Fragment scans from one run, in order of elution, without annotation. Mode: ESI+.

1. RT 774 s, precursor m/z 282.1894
56.971:5 70.068:12 72.081:18 73.032:25 79.062:26 86.098:34 97.060:79 98.071:29 138.127:9 140.002:26 156.138:27 157.129:18 157.138:100 159.075:27 178.114:19 178.127:29 209.080:42 212.061:74 236.100:22 250.002:23

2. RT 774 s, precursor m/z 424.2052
86.100:24 116.067:15 117.054:34 162.101:27 164.068:18 164.111:18 167.070:49 168.071:100 202.084:40 224.134:21 231.127:59 231.144:67 248.074:17 261.115:17 279.165:29 290.110:24 295.170:54 383.092:14 388.235:21 390.138:28 406.179:21 406.214:14

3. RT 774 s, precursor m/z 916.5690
147.102:14 203.130:5 367.228:9 807.476:5 899.535:100 899.582:18 916.565:4

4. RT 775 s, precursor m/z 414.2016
86.095:10 96.046:8 132.079:4 136.040:9 144.102:6 188.143:8 221.128:78 234.143:4 267.136:22 273.164:6 319.156:4 319.170:8 396.129:4 396.178:3 414.196:100

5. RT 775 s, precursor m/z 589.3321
70.068:35 115.082:12 120.083:12 143.078:10 183.146:46 183.154:32 211.144:100 214.115:9 256.158:13 282.172:58 282.189:30 284.122:11 325.215:9 326.189:12 327.110:12 353.218:87 379.157:9 396.241:22 396.267:13 424.263:82 446.216:14 492.225:16

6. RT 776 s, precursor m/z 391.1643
121.030:7 149.024:100 180.082:5 181.077:13 181.096:6 183.093:7 189.092:7 209.071:6 217.077:9 227.086:6 244.112:11 246.087:7 246.102:6 257.080:11 272.109:14 273.100:6 274.083:7 304.133:25 306.151:6 315.121:6 330.133:8 391.159:26

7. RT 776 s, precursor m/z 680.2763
145.027:10 177.055:64 195.067:12 213.122:12 273.065:4 309.096:100 376.217:5 405.100:7 432.124:4 441.122:4 441.147:14 547.266:5 662.210:5 662.304:7 662.361:5 680.282:51

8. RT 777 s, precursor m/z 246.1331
57.061:6 69.068:25 70.067:6 86.097:100 103.052:6 128.105:32 134.095:9 154.069:7 159.070:5 170.056:5 186.093:5 200.103:5 201.052:8

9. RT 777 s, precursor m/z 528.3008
70.071:8 86.097:24 128.071:6 144.104:5 159.077:18 185.162:7 187.072:27 227.101:6 229.163:10 254.142:12 272.162:13 280.161:6 284.160:6 300.155:100 326.159:6 385.254:5 413.236:62 482.214:6 508.242:6 510.222:6 510.264:17 528.296:36

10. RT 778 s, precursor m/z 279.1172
65.041:4 93.035:5 121.028:10 149.023:100 167.079:7 201.046:12 231.113:8

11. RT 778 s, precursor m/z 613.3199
102.054:14 167.080:20 195.071:20 197.129:13 212.098:25 213.120:14 240.097:97 241.083:42 245.187:30 333.101:21 341.122:14 352.115:25 360.187:18 369.138:87 369.151:55 454.231:31 482.195:25 482.227:82 512.175:13 568.293:14 595.304:56 613.322:100

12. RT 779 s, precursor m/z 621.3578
86.098:7 129.103:10 136.075:8 157.100:10 182.078:9 199.177:13 214.123:8 227.175:19 239.098:22 284.194:29 327.203:7 355.276:25 376.225:16 377.183:9 383.269:39 395.177:17 395.195:8 412.300:7 440.275:7 603.238:10 603.320:8 621.353:100

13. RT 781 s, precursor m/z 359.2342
67.056:8 70.069:70 86.100:49 87.098:9 97.076:9 108.043:5 137.053:27 144.104:67 145.107:100 156.076:12 169.098:18 173.109:18 174.054:24 177.056:18 180.062:12 188.152:67 198.130:13 239.066:21 241.093:7 313.119:49 313.154:8

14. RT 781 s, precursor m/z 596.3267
70.068:12 86.098:13 136.071:32 187.142:8 213.130:8 219.114:45 237.124:4 241.117:13 247.100:35 253.152:13 279.118:9 325.103:15 332.219:5 356.076:16 360.185:100 427.019:11 447.233:12 534.227:13 550.245:20 578.193:80 578.315:27 587.165:27

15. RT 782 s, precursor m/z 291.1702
70.067:100 81.066:6 120.078:21 128.060:12 128.067:6 130.068:10 136.080:8 149.968:10 160.094:6 161.062:9 170.081:7 194.105:9 194.121:20 203.105:10 217.129:7 250.016:8 273.129:4

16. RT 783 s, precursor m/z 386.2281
70.067:100 72.080:23 84.048:9 86.095:4 86.101:9 119.050:10 144.103:26 158.094:35 177.054:8 192.112:4 197.124:31 197.137:22 199.108:59 224.075:19 227.102:63 238.102:14 271.163:51 296.150:11 310.133:22 356.126:6 368.117:6

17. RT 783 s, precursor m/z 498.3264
72.085:28 86.099:37 126.055:21 143.118:25 171.111:49 185.168:17 211.145:30 229.157:28 234.076:19 241.124:39 270.082:27 270.170:27 270.185:65 355.244:31 355.261:39 381.207:24 383.263:69 385.200:33 395.146:33 409.241:34 480.206:100 480.245:27

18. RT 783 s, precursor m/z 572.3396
70.069:20 84.085:11 86.099:25 185.165:33 200.066:9 200.141:60 213.117:35 229.124:37 229.152:37 243.164:28 252.109:10 310.117:11 328.146:11 328.165:44 392.210:12 413.229:37 413.259:25 441.243:89 457.207:19 554.205:100 554.317:64 554.343:29

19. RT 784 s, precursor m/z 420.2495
70.067:5 86.097:5 96.046:6 97.067:4 116.073:3 182.151:13 209.128:7 210.150:4 277.191:61 305.175:4 305.188:6 325.211:5 420.247:100

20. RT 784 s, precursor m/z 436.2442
69.070:5 98.093:5 144.101:100 149.017:5 164.068:20 166.086:8 202.052:5 243.170:37 261.128:5 265.159:5 271.161:12 271.170:5 277.118:4 379.147:6 386.109:6 392.162:8 400.194:5 418.171:8 418.219:18 436.249:36

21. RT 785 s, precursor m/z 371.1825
70.069:5 72.084:7 73.048:27 86.100:11 116.071:7 133.011:4 147.067:4 149.047:5 207.029:9 222.932:12 248.985:15 250.965:41 265.018:17 266.149:4 266.999:100 281.049:21 284.996:5 325.140:10 355.071:37 371.182:29

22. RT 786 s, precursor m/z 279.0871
65.040:5 93.034:5 121.028:10 149.022:100 201.045:11 264.061:5 279.087:22

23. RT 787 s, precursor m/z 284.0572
55.937:4 56.945:5 70.960:6 72.940:13 112.969:7 120.975:6 126.985:16 150.986:6 168.996:31 174.988:17 177.002:8 187.005:4 205.000:7 207.011:12 223.005:6 225.021:100 243.032:39

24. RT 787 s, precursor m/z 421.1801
187.068:7 197.054:5 213.074:4 215.067:13 231.082:10 233.076:36 319.150:15 321.162:4 337.163:23 339.174:15 355.173:13 365.153:8 383.166:100 401.174:42 421.178:13

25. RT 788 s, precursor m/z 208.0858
55.058:32 56.967:19 69.067:7 71.954:25 79.059:9 81.075:6 82.984:11 83.086:12 97.105:10 97.968:8 107.018:7 110.972:11 119.020:19 125.094:10 132.999:6 135.015:17 139.003:10 148.987:6 153.023:100 165.020:37 179.041:20 191.038:29

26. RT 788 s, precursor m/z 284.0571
70.960:4 72.938:17 82.959:6 125.004:5 126.984:23 138.981:4 146.988:4 150.983:12 152.999:4 168.995:29 174.984:13 176.997:8 179.016:7 204.989:5 207.007:14 223.004:7 225.021:100 243.033:42

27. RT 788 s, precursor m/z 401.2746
72.082:6 86.098:7 185.163:11 189.122:5 195.063:10 213.063:5 213.077:8 213.160:8 227.058:7 231.081:12 263.115:4 283.124:5 301.135:11 319.148:15 321.171:7 337.161:33 339.169:13 355.167:16 365.148:5 365.161:7 383.165:100

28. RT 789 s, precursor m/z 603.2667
209.048:18 227.058:61 245.069:4 415.161:100

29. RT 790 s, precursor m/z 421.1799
169.060:6 187.071:5 197.057:5 215.063:8 231.085:7 233.077:26 319.145:13 337.158:16 339.169:8 341.126:5 355.161:6 355.174:9 359.141:4 365.143:10 383.162:100 401.176:35 403.146:6 403.202:4

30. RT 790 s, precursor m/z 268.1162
56.966:21 71.951:10 82.981:10 110.976:8 132.996:9 135.015:18 136.114:15 137.027:19 139.006:26 153.021:96 163.039:15 165.021:38 179.036:13 181.097:9 191.036:54 195.147:27 209.048:98 223.093:17 224.142:10 227.057:100 245.072:10 252.135:10

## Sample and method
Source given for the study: vinegar
Instrument: Agilent 5977B,  TripleTOF5600
Material: commercial vinegar
Study: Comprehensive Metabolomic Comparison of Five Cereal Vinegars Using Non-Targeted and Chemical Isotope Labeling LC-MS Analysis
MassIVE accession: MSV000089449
